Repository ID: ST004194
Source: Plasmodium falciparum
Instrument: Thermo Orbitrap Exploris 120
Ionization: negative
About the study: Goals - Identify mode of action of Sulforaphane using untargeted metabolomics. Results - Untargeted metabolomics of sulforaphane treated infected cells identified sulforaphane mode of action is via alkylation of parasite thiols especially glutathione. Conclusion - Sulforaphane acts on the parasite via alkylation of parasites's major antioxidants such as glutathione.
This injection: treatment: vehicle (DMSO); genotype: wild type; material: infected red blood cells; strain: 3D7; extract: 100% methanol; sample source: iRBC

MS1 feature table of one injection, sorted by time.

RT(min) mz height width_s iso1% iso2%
17.73 210.932 4.6e5 4 - -
17.73 127.948 4.5e5 4 - -
17.73 286.912 3.9e5 4 - -
17.73 95.976 3.4e5 6 - -
17.73 313.931 2.9e5 4 - -
17.73 474.842 2.9e5 4 33 -
17.73 139.007 2.8e5 10 - -
17.73 173.957 2.6e5 5 14 -
17.73 272.883 2.6e5 7 - -
17.73 101.024 2.5e5 43 - -
17.73 545.119 2.5e5 5 33 -
17.73 200.986 2.2e5 6 - -
17.73 396.865 1.8e5 6 - -
17.73 463.191 1.6e5 4 - -
17.73 269.941 1.6e5 6 - -
17.73 347.918 1.5e5 5 - -
17.73 304.928 1.4e5 4 - -
17.73 254.883 1.3e5 4 - -
17.73 200.002 1.2e5 7 - -
17.73 209.934 1.0e5 4 - -
17.73 366.047 1.0e5 5 - -
17.73 168.981 1.0e5 13 - -
17.73 461.160 9.9e4 10 - -
17.73 403.249 9.6e4 24 - -
17.73 183.974 9.5e4 4 - -
17.73 112.937 9.3e4 6 - -
17.73 425.061 9.3e4 6 - -
17.73 348.935 8.3e4 10 - -
17.73 78.919 8.0e4 4 - -
17.73 331.150 7.9e4 7 - -
17.73 236.096 7.6e4 6 - -
17.73 312.972 7.2e4 6 - -
17.73 234.921 6.9e4 4 - -
17.73 194.940 6.8e4 6 - -
17.73 390.949 6.7e4 6 - -
17.73 136.991 6.7e4 9 - -
17.73 338.000 6.4e4 6 - -
17.73 411.089 6.3e4 6 - -
17.76 357.061 1.2e5 11 20 -
17.78 236.105 6.5e5 13 14 -
17.78 234.914 4.9e5 11 - -
17.78 390.868 8.5e4 11 - -
17.79 252.924 5.7e5 11 - -
17.79 312.891 3.6e5 11 - -
17.79 330.902 2.7e5 11 16 12
17.79 348.912 1.1e5 11 - -
17.79 293.187 9.2e4 10 - -
17.79 408.879 8.2e4 11 - -
17.79 426.889 7.5e4 11 - -
17.81 123.902 6.6e5 5 - -
17.81 174.947 4.8e5 14 - -
17.81 191.020 2.9e5 13 - -
17.81 295.182 1.5e5 13 - -
17.81 466.167 1.0e5 12 - -
17.81 299.863 1.0e5 7 - -
17.81 307.142 7.5e4 6 - -
17.82 357.141 7.2e5 11 16 -
17.82 221.155 6.9e5 29 - -
17.82 571.367 2.2e5 7 36 -
17.82 391.153 1.5e5 7 - -
17.82 192.584 1.4e5 6 - -
17.82 324.919 1.4e5 12 - -
17.82 420.226 1.3e5 11 38 -
17.82 533.310 1.3e5 7 55 -
17.82 242.176 1.1e5 10 - -
17.82 519.344 9.4e4 5 - -
17.82 646.896 8.5e4 4 - -
17.82 599.399 8.4e4 5 - -
17.84 125.900 4.4e5 15 - -
17.84 548.312 3.7e5 7 - -
17.84 745.513 3.1e5 10 36 -
17.84 591.344 2.6e5 14 - -
17.84 285.134 2.0e5 14 - -
17.84 585.383 1.8e5 6 33 -
17.84 121.041 1.5e5 51 - -
17.84 386.035 1.0e5 11 - -
17.84 823.493 9.8e4 4 55 -
17.84 524.327 9.4e4 7 - -
17.84 134.865 7.9e4 16 - -
17.84 202.984 7.8e4 11 - -
17.84 225.796 6.7e4 5 - -
17.85 399.188 5.3e5 7 15 -
17.85 178.067 5.1e5 7 13 -
17.85 261.137 4.9e5 10 - -
17.85 264.952 2.8e5 13 - -
17.85 703.432 2.7e5 8 35 -
17.85 111.000 2.7e5 26 - -
17.85 623.333 2.7e5 7 29 -
17.85 308.057 2.5e5 16 - -
17.85 176.936 2.4e5 16 - -
17.85 220.147 1.8e5 12 - -
17.85 90.010 1.7e5 27 - -
17.85 238.892 1.6e5 5 - -
17.85 132.868 1.5e5 9 - -
17.85 169.834 1.3e5 6 - -
17.85 439.140 1.1e5 5 - -
17.85 167.837 1.1e5 8 - -
17.85 589.328 9.5e4 9 - -
17.85 186.073 9.4e4 11 - -
17.85 547.317 9.2e4 15 - -
